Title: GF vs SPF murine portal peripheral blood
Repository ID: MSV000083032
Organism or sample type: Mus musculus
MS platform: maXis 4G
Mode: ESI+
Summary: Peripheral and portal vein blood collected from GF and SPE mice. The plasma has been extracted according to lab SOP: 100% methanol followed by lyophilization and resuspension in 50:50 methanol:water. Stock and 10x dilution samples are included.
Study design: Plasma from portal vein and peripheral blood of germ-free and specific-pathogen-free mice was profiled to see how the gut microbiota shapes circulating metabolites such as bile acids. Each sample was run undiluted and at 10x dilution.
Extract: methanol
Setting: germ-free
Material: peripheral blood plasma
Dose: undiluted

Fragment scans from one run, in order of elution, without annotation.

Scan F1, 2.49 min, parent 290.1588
MZ | I(rel)
:-: | :-:
111.0499 | 22
112.0828 | 7
131.0050 | 13
138.0095 | 8
139.0016 | 12
149.9678 | 11
164.9179 | 10
190.9580 | 9
197.0456 | 12
202.9850 | 11
210.0397 | 12
210.9702 | 10
211.1075 | 8
212.9548 | 18
213.0788 | 10
216.0595 | 13
222.9764 | 10
229.1332 | 11
231.0745 | 16
243.0238 | 11
253.2068 | 5
258.8658 | 10
265.9080 | 10
266.9238 | 12
290.1606 | 100

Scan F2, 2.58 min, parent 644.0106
MZ | I(rel)
:-: | :-:
184.0871 | 11
203.0488 | 9
252.8447 | 14
287.9709 | 16
296.9095 | 17
337.9225 | 5
351.9444 | 13
353.7500 | 20
356.0502 | 14
362.9395 | 14
372.9396 | 7
384.8256 | 10
394.3169 | 11
415.4042 | 17
482.9388 | 10
486.9086 | 15
501.4174 | 14
501.8641 | 8
521.1465 | 10
521.4742 | 12
522.7461 | 9
524.2794 | 7
536.8284 | 10
543.9627 | 10
551.4079 | 14
601.3987 | 6
644.0067 | 100

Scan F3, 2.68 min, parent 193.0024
MZ | I(rel)
:-: | :-:
98.0574 | 10
100.9319 | 8
100.9943 | 14
105.9547 | 9
106.9635 | 9
109.9587 | 6
110.9223 | 5
114.0873 | 8
118.9076 | 5
118.9461 | 8
128.9906 | 28
129.0203 | 9
130.9647 | 16
133.9618 | 18
134.9434 | 9
135.0405 | 12
135.9390 | 6
136.9585 | 6
138.0661 | 9
139.0053 | 8
146.8920 | 12
146.9397 | 14
146.9943 | 13
147.0275 | 18
152.9631 | 8
164.9711 | 6
165.0066 | 7
166.9271 | 6
171.9522 | 6
174.1830 | 4
174.9903 | 38
176.9361 | 6
181.9507 | 17
183.0151 | 11
193.0028 | 100

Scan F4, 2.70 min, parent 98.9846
MZ | I(rel)
:-: | :-:
79.0193 | 14
97.0347 | 9
98.9849 | 100

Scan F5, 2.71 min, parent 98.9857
MZ | I(rel)
:-: | :-:
78.9976 | 5
98.9848 | 100

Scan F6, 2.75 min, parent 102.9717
MZ | I(rel)
:-: | :-:
79.0189 | 100
84.9604 | 32
88.0237 | 58
97.0295 | 41

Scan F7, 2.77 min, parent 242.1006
MZ | I(rel)
:-: | :-:
83.0783 | 11
118.9196 | 8
127.1134 | 6
136.9298 | 7
156.9952 | 10
168.0605 | 8
168.9181 | 5
172.9702 | 7
180.9421 | 6
181.9619 | 11
184.9844 | 5
186.0507 | 3
190.9630 | 8
199.0069 | 8
221.0338 | 10
222.9876 | 6
223.1707 | 9
225.1759 | 5
242.0996 | 100

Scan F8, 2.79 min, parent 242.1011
MZ | I(rel)
:-: | :-:
83.0230 | 7
98.9752 | 9
107.0471 | 3
127.0393 | 6
129.1047 | 10
131.0008 | 9
134.9428 | 9
136.0521 | 12
139.9795 | 8
151.0311 | 5
153.0484 | 9
154.9425 | 5
175.0258 | 8
185.0621 | 12
186.9882 | 6
196.9200 | 7
205.1981 | 6
211.0476 | 5
223.0709 | 9
227.1078 | 9
240.1149 | 6
242.0984 | 100

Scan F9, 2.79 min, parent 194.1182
MZ | I(rel)
:-: | :-:
84.9602 | 28
100.9905 | 10
107.0517 | 12
128.9365 | 9
128.9875 | 21
135.0442 | 11
136.9530 | 10
138.0642 | 8
146.9398 | 11
146.9912 | 10
151.9458 | 4
156.9617 | 14
157.0134 | 15
164.9493 | 15
165.0079 | 18
170.9754 | 12
174.9932 | 20
178.1343 | 16
182.9809 | 16
184.0198 | 10
185.9758 | 7
194.1167 | 100

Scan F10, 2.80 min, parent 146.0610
MZ | I(rel)
:-: | :-:
84.0477 | 2
84.9606 | 7
91.0569 | 4
97.0303 | 2
98.0309 | 2
100.9944 | 2
104.0612 | 3
117.0543 | 3
118.0667 | 83
119.0714 | 3
120.0829 | 2
126.9627 | 2
127.0433 | 3
129.0565 | 2
146.0612 | 100

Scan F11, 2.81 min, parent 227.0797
MZ | I(rel)
:-: | :-:
84.9602 | 8
96.0086 | 10
101.9871 | 9
112.9764 | 13
113.9686 | 14
116.0582 | 11
116.0726 | 17
117.9350 | 12
118.9419 | 7
123.0779 | 13
127.0067 | 11
130.9831 | 13
135.9488 | 6
141.9621 | 11
146.9591 | 11
154.9428 | 12
155.1140 | 6
161.9701 | 10
163.9310 | 13
163.9476 | 21
174.8973 | 9
175.1151 | 12
181.1033 | 13
181.9541 | 6
182.9539 | 9
182.9927 | 14
183.1151 | 18
183.1507 | 10
184.9632 | 7
186.9582 | 22
187.0464 | 10
187.1033 | 10
207.0414 | 8
216.9811 | 10
221.0318 | 10
227.0817 | 100

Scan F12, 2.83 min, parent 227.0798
MZ | I(rel)
:-: | :-:
84.0451 | 5
86.9564 | 12
97.9745 | 9
113.9911 | 7
119.0345 | 7
133.0327 | 10
135.9502 | 7
141.1028 | 9
143.9565 | 5
144.0008 | 8
159.9659 | 7
161.9720 | 8
165.9844 | 9
181.9533 | 18
182.0652 | 7
183.1095 | 18
183.9845 | 11
186.9647 | 16
198.0273 | 12
199.0099 | 6
204.9640 | 9
209.0906 | 12
210.0546 | 8
227.0806 | 100

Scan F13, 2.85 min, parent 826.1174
MZ | I(rel)
:-: | :-:
146.0619 | 5
188.0723 | 25
189.0744 | 6
205.0990 | 28
206.1024 | 7
227.0815 | 3
227.9235 | 4
248.9180 | 2
271.9290 | 2
274.9310 | 2
330.9390 | 2
393.9706 | 4
477.9854 | 3
540.0139 | 6
622.0286 | 100
623.0367 | 13
624.0352 | 5

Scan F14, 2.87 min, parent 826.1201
MZ | I(rel)
:-: | :-:
118.0644 | 2
146.0620 | 7
188.0725 | 22
189.0739 | 6
205.0968 | 39
206.1003 | 3
227.0855 | 2
247.9410 | 2
285.9549 | 2
289.9409 | 2
475.9923 | 4
540.0053 | 8
621.9210 | 3
622.0309 | 100
623.0341 | 14
624.0368 | 3

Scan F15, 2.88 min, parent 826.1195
MZ | I(rel)
:-: | :-:
146.0597 | 7
170.0589 | 3
188.0713 | 30
189.0787 | 6
205.0975 | 36
206.1028 | 6
245.9352 | 3
247.9364 | 2
269.9392 | 2
331.9488 | 3
351.9658 | 3
393.9731 | 2
477.9797 | 2
540.0007 | 2
559.0228 | 2
622.0287 | 100
623.0305 | 17
624.0316 | 2

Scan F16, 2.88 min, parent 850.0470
MZ | I(rel)
:-: | :-:
131.9560 | 6
173.9926 | 7
175.9899 | 7
182.9673 | 6
188.0708 | 21
205.1017 | 24
207.9196 | 6
226.9082 | 7
228.0803 | 8
245.9292 | 9
247.9363 | 10
257.9390 | 5
287.1338 | 5
292.9752 | 6
298.9945 | 5
326.0035 | 8
337.9452 | 5
338.9199 | 8
351.0542 | 7
357.9483 | 8
359.0302 | 6
365.9188 | 5
391.9394 | 5
410.9456 | 5
411.9635 | 5
438.9834 | 6
549.1037 | 6
583.0702 | 6
588.1703 | 5
600.0433 | 7
675.9949 | 10
808.0023 | 100
809.0064 | 33
810.0399 | 6
842.5945 | 5
850.0513 | 22

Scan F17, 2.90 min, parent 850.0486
MZ | I(rel)
:-: | :-:
146.0624 | 12
147.0237 | 7
173.9870 | 6
185.9476 | 5
188.0737 | 15
189.0777 | 5
205.1014 | 23
212.9166 | 6
218.9865 | 6
227.0796 | 9
227.9330 | 5
243.0427 | 8
243.9436 | 10
245.9335 | 7
246.9206 | 9
255.9852 | 7
297.9459 | 7
319.9309 | 15
324.9960 | 9
341.0130 | 11
403.9361 | 6
411.9399 | 6
438.9862 | 8
444.0892 | 5
459.5153 | 6
476.9620 | 8
543.9327 | 7
573.8586 | 9
621.5734 | 6
623.8672 | 6
632.0849 | 7
655.9505 | 10
675.9915 | 9
688.1592 | 6
807.9963 | 100
809.0082 | 19

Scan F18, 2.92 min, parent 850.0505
MZ | I(rel)
:-: | :-:
146.0605 | 14
175.9839 | 9
177.9869 | 7
188.0713 | 63
205.1008 | 46
212.9144 | 22
227.0819 | 24
228.9054 | 8
232.9224 | 7
245.9352 | 18
288.9331 | 8
319.9343 | 9
320.9185 | 12
323.9814 | 12
329.9798 | 8
337.9414 | 9
339.9432 | 8
347.9815 | 10
363.1211 | 8
367.4537 | 11
429.9583 | 7
448.1262 | 8
471.1240 | 9
479.9786 | 8
481.0059 | 7
491.0344 | 7
535.8640 | 8
635.9880 | 10
658.9877 | 10
675.9814 | 33
704.8731 | 8
733.1409 | 9
745.6387 | 8
808.0062 | 100
809.0182 | 9
850.0566 | 19

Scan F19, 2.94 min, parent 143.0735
MZ | I(rel)
:-: | :-:
84.9630 | 2
91.0516 | 1
97.0634 | 2
97.9706 | 3
113.9620 | 1
115.0546 | 22
116.0602 | 8
116.8672 | 1
117.0680 | 14
118.0668 | 1
121.9651 | 1
125.9844 | 1
127.0521 | 2
129.0277 | 1
131.9479 | 2
133.0672 | 2
140.0452 | 3
143.0733 | 100

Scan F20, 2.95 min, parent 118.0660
MZ | I(rel)
:-: | :-:
85.9417 | 1
91.0559 | 3
99.0414 | 1
115.0537 | 1
118.0660 | 100

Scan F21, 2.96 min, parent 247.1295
MZ | I(rel)
:-: | :-:
86.0977 | 69
107.0837 | 7
128.9882 | 5
132.1011 | 44
133.1072 | 7
137.0594 | 7
146.9602 | 7
154.9008 | 4
158.0801 | 9
159.0708 | 10
159.0916 | 7
160.0791 | 4
163.9751 | 5
164.9824 | 6
170.0580 | 4
172.0860 | 7
185.1163 | 5
188.0655 | 4
188.9255 | 6
201.1239 | 77
201.8180 | 3
201.8646 | 3
202.0386 | 6
202.1299 | 19
206.0974 | 5
206.1622 | 7
212.0915 | 10
218.1401 | 9
223.0620 | 5
229.1173 | 6
247.1287 | 100

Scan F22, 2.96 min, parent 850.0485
MZ | I(rel)
:-: | :-:
138.0616 | 7
166.9523 | 11
170.0585 | 8
173.9923 | 7
175.9874 | 11
189.0765 | 7
205.0970 | 10
206.1031 | 8
225.9331 | 7
227.0807 | 23
232.9254 | 12
233.9191 | 7
236.9577 | 8
246.9183 | 7
259.9997 | 8
337.0508 | 12
341.0248 | 8
362.8993 | 9
433.9418 | 8
439.9988 | 7
451.9720 | 8
512.8730 | 10
543.9720 | 13
547.0546 | 7
555.5831 | 9
560.1134 | 8
561.9731 | 7
586.9230 | 7
617.0089 | 8
675.9807 | 19
766.9958 | 8
807.9142 | 8
807.9991 | 100
809.0005 | 21
810.0162 | 16
850.0400 | 22

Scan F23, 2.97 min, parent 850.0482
MZ | I(rel)
:-: | :-:
143.0668 | 5
161.0334 | 7
185.9538 | 7
188.0748 | 24
198.8985 | 6
205.0965 | 9
212.9122 | 8
227.0856 | 8
227.9349 | 7
228.9079 | 10
245.9363 | 7
248.9109 | 6
253.9256 | 5
256.9658 | 5
276.9821 | 8
319.9340 | 9
320.9133 | 5
339.9390 | 8
348.9738 | 6
383.9990 | 6
425.1867 | 5
427.9241 | 6
443.1142 | 6
445.1207 | 5
450.0803 | 5
461.9922 | 7
490.1742 | 6
541.6109 | 5
543.9675 | 8
576.1257 | 6
675.9898 | 13
689.6523 | 5
807.9946 | 100
808.9900 | 18
810.0044 | 5
850.0569 | 24

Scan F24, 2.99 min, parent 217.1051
MZ | I(rel)
:-: | :-:
84.9605 | 9
93.0694 | 2
102.9750 | 5
121.1333 | 4
128.9852 | 6
131.0488 | 4
133.9248 | 4
136.9344 | 4
154.9424 | 11
158.1163 | 4
165.0031 | 4
174.9950 | 3
177.0080 | 11
185.9008 | 3
193.0069 | 3
198.9108 | 4
204.0374 | 6
217.1060 | 100

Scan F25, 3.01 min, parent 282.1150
MZ | I(rel)
:-: | :-:
85.1035 | 6
95.0509 | 8
110.0706 | 52
120.0797 | 7
122.0706 | 7
123.0803 | 81
124.0884 | 100
132.0676 | 9
137.0841 | 8
144.0443 | 12
145.0760 | 6
153.0411 | 7
154.0446 | 7
160.0835 | 8
160.9704 | 10
161.9647 | 6
162.0915 | 6
164.1028 | 7
168.0951 | 6
173.0111 | 7
175.0028 | 5
178.9759 | 11
180.1008 | 8
182.9967 | 6
185.0258 | 12
188.0725 | 7
192.8890 | 6
205.0941 | 11
206.9942 | 7
207.1899 | 8
213.0792 | 8
229.9505 | 6
232.8969 | 7
253.1199 | 10
279.0033 | 9
282.1165 | 25

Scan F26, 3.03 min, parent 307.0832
MZ | I(rel)
:-: | :-:
84.0460 | 35
113.0862 | 11
127.0789 | 13
128.9890 | 9
130.0514 | 100
131.0535 | 17
134.9971 | 9
142.0476 | 10
145.0160 | 10
145.0403 | 9
147.0010 | 11
162.0256 | 11
172.0604 | 13
177.0330 | 15
179.0594 | 13
183.0294 | 9
184.0343 | 13
192.0799 | 9
198.0126 | 10
198.9720 | 9
199.8511 | 9
202.0468 | 10
210.0149 | 10
227.0061 | 14
231.0435 | 12
232.0327 | 14
233.0577 | 11
236.9956 | 14
237.0327 | 23
244.0490 | 11
257.0727 | 9
265.0216 | 11
276.0753 | 27
285.2002 | 9
305.2147 | 11
307.0875 | 13

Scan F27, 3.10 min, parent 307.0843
MZ | I(rel)
:-: | :-:
76.0407 | 27
84.0458 | 24
84.0824 | 12
102.0602 | 11
115.0773 | 10
120.8848 | 9
130.0516 | 100
131.0539 | 18
146.0943 | 14
160.0781 | 10
162.0226 | 10
164.8870 | 9
165.0089 | 11
177.0256 | 9
179.0546 | 17
182.1061 | 10
185.0606 | 12
185.0847 | 11
199.0708 | 12
205.0007 | 9
209.0046 | 15
209.0395 | 11
212.1003 | 13
215.9431 | 10
227.9747 | 13
231.0580 | 12
242.0434 | 11
243.0563 | 14
244.9561 | 9
245.0414 | 12
247.0536 | 13
251.0420 | 14
264.0607 | 11
290.2023 | 15
299.0758 | 14
305.1902 | 10

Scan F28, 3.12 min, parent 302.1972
MZ | I(rel)
:-: | :-:
81.0689 | 10
84.0842 | 10
84.9584 | 13
102.0909 | 83
103.0999 | 15
107.0488 | 21
115.0372 | 16
123.1191 | 25
129.0513 | 12
145.1410 | 12
149.0019 | 12
149.9740 | 15
158.9276 | 17
172.0620 | 11
175.1246 | 20
175.9765 | 14
176.9783 | 12
180.9090 | 11
183.0651 | 11
184.1673 | 12
188.1090 | 14
193.0456 | 14
200.0000 | 17
201.8676 | 12
216.1043 | 11
221.0885 | 15
225.0704 | 13
233.0972 | 12
237.0197 | 16
238.0028 | 10
243.0948 | 11
248.0401 | 10
262.0673 | 10
276.0069 | 12
283.2643 | 13
302.1962 | 100

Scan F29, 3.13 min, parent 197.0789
MZ | I(rel)
:-: | :-:
83.0137 | 72
90.0627 | 45
136.0745 | 28
136.9338 | 43
139.0592 | 70
140.0432 | 55
140.0824 | 100
152.0775 | 58
154.9408 | 48
155.0738 | 67
156.9640 | 98
157.0723 | 62
161.0508 | 83
171.0033 | 53
171.9756 | 38
189.9790 | 48

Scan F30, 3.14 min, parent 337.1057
MZ | I(rel)
:-: | :-:
85.0661 | 9
100.9892 | 10
110.9748 | 10
114.0543 | 11
120.0825 | 21
123.0794 | 10
140.0403 | 8
147.0433 | 8
157.0152 | 9
174.9700 | 8
181.0055 | 10
181.0846 | 24
182.0983 | 12
189.0594 | 14
189.0866 | 55
205.0599 | 7
210.0941 | 10
220.0682 | 9
221.1509 | 11
224.9758 | 9
231.0063 | 8
233.1243 | 11
234.0703 | 7
245.0653 | 7
247.0784 | 10
261.1199 | 12
263.1043 | 10
266.1257 | 27
290.0827 | 7
299.0332 | 8
307.1393 | 19
316.8400 | 7
317.9673 | 7
318.1468 | 13
325.0234 | 10
337.1049 | 100

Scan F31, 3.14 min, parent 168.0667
MZ | I(rel)
:-: | :-:
84.9610 | 100
86.0674 | 12
98.9862 | 11
100.9962 | 4
102.9703 | 14
105.9603 | 4
107.9631 | 13
109.0672 | 30
111.0428 | 7
120.0137 | 14
123.0772 | 12
125.9876 | 25
136.9472 | 14
140.0705 | 27
141.9949 | 10
144.0002 | 32
149.9598 | 16
150.0568 | 32
162.0068 | 6
168.0632 | 45

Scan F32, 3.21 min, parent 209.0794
MZ | I(rel)
:-: | :-:
125.9824 | 9
143.0027 | 11
143.9995 | 17
149.0204 | 7
150.9879 | 4
155.9744 | 11
163.0076 | 14
165.0050 | 14
168.0463 | 9
182.0502 | 10
184.9730 | 19
186.9819 | 15
191.0675 | 10
191.0838 | 14
197.9826 | 10
203.0246 | 10
205.0381 | 9
209.0788 | 100

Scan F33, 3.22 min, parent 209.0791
MZ | I(rel)
:-: | :-:
82.9829 | 2
84.9637 | 8
120.0788 | 8
123.0183 | 7
128.9859 | 5
133.0271 | 5
149.0589 | 5
153.9527 | 5
156.9721 | 5
165.0062 | 5
165.0905 | 7
180.0541 | 5
181.9306 | 3
187.0410 | 6
191.0690 | 8
193.1285 | 8
198.9334 | 4
209.0789 | 100

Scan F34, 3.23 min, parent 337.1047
MZ | I(rel)
:-: | :-:
118.0871 | 12
120.0800 | 21
125.0983 | 9
155.0008 | 10
163.9738 | 8
164.0815 | 11
166.0958 | 16
173.0556 | 12
181.0857 | 25
189.0862 | 11
203.0309 | 12
209.0826 | 7
212.0702 | 9
214.0135 | 14
216.0765 | 7
222.0933 | 6
232.1371 | 11
234.1600 | 13
234.9393 | 6
237.0861 | 11
243.0070 | 14
246.0742 | 9
247.0321 | 11
250.9434 | 11
261.1043 | 14
269.8761 | 12
290.1295 | 8
293.0359 | 9
294.9984 | 11
300.0043 | 11
307.1520 | 19
313.0014 | 13
320.1179 | 6
321.0010 | 8
335.1330 | 9
337.1087 | 100

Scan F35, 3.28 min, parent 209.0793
MZ | I(rel)
:-: | :-:
84.9616 | 12
91.0902 | 2
121.0635 | 9
123.0425 | 5
124.0913 | 6
125.0600 | 4
125.9894 | 8
126.9901 | 4
130.0601 | 2
131.0009 | 4
143.9950 | 8
150.9904 | 5
158.9724 | 5
162.0078 | 4
162.0565 | 4
164.0190 | 4
164.1156 | 5
174.9830 | 3
187.0068 | 5
187.0258 | 5
191.0393 | 3
191.1078 | 6
192.0662 | 5
193.0486 | 5
198.0626 | 8
198.9625 | 5
203.0574 | 4
205.9835 | 8
209.0796 | 100

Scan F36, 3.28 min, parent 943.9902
MZ | I(rel)
:-: | :-:
301.1061 | 18
309.1134 | 12
336.9604 | 15
353.9863 | 21
405.8953 | 19
431.1452 | 19
446.8458 | 27
502.0714 | 15
521.1705 | 14
524.8879 | 13
527.5068 | 16
541.9272 | 13
582.7975 | 17
593.2488 | 18
615.7000 | 12
621.8773 | 15
660.8456 | 13
661.8993 | 18
664.9896 | 17
666.8658 | 17
677.9611 | 20
688.4968 | 12
740.0483 | 18
766.7834 | 12
769.8375 | 15
783.8370 | 14
787.2506 | 17
787.7499 | 16
803.8852 | 13
817.4708 | 18
828.1262 | 13
856.7798 | 24
862.2961 | 15
928.4305 | 24
940.8497 | 13
943.9808 | 100

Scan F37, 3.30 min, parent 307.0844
MZ | I(rel)
:-: | :-:
76.9529 | 17
84.0475 | 62
114.0576 | 17
123.0658 | 14
130.0490 | 100
132.1041 | 21
149.0237 | 20
150.0603 | 16
153.0048 | 25
156.9328 | 19
165.9893 | 15
173.0488 | 17
177.0359 | 60
185.0370 | 15
197.0804 | 20
200.0728 | 16
215.0805 | 19
226.1170 | 17
231.0429 | 62
236.0286 | 30
242.0299 | 22
243.0714 | 23
244.0539 | 17
245.0614 | 17
254.0337 | 16
254.8627 | 19
257.0720 | 36
263.0152 | 17
269.1380 | 13
276.0713 | 26
282.0501 | 18
284.0298 | 13
284.1404 | 28
285.0297 | 18
305.1378 | 17
305.2550 | 14

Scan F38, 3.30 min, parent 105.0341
MZ | I(rel)
:-: | :-:
77.0412 | 13
84.9594 | 5
95.0499 | 21
100.9938 | 10
105.0353 | 100

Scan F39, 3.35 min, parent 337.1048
MZ | I(rel)
:-: | :-:
81.0740 | 11
98.0649 | 10
108.9953 | 11
110.0985 | 13
123.0436 | 10
141.0241 | 7
148.0075 | 10
154.9338 | 8
156.9788 | 14
160.0733 | 10
174.8789 | 11
177.0549 | 19
181.0854 | 18
190.9677 | 13
203.9025 | 15
210.9237 | 11
223.0091 | 12
228.0190 | 9
233.0257 | 10
248.2124 | 11
250.9672 | 8
251.1587 | 13
265.0337 | 13
267.1397 | 13
268.0590 | 11
275.0528 | 14
277.0061 | 9
281.0848 | 11
294.2056 | 9
296.0285 | 11
296.0829 | 12
307.1414 | 17
311.6800 | 13
327.1679 | 9
329.1832 | 8
337.1028 | 100

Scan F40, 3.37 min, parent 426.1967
MZ | I(rel)
:-: | :-:
86.0957 | 17
110.0735 | 85
116.0742 | 18
148.1077 | 17
156.0759 | 61
158.0454 | 22
166.9779 | 16
200.9588 | 16
208.0434 | 16
211.0967 | 17
218.9935 | 18
222.9785 | 16
224.1122 | 19
235.0391 | 17
237.1273 | 15
242.9403 | 23
248.1443 | 14
253.9922 | 14
269.1604 | 35
271.0830 | 34
295.1043 | 69
307.0576 | 17
327.9875 | 16
331.9744 | 15
334.9400 | 15
335.0051 | 15
356.9240 | 18
360.9863 | 16
363.9702 | 16
366.1735 | 17
374.9791 | 15
381.9675 | 17
408.1920 | 16
415.2421 | 18
424.2197 | 18
426.2009 | 100
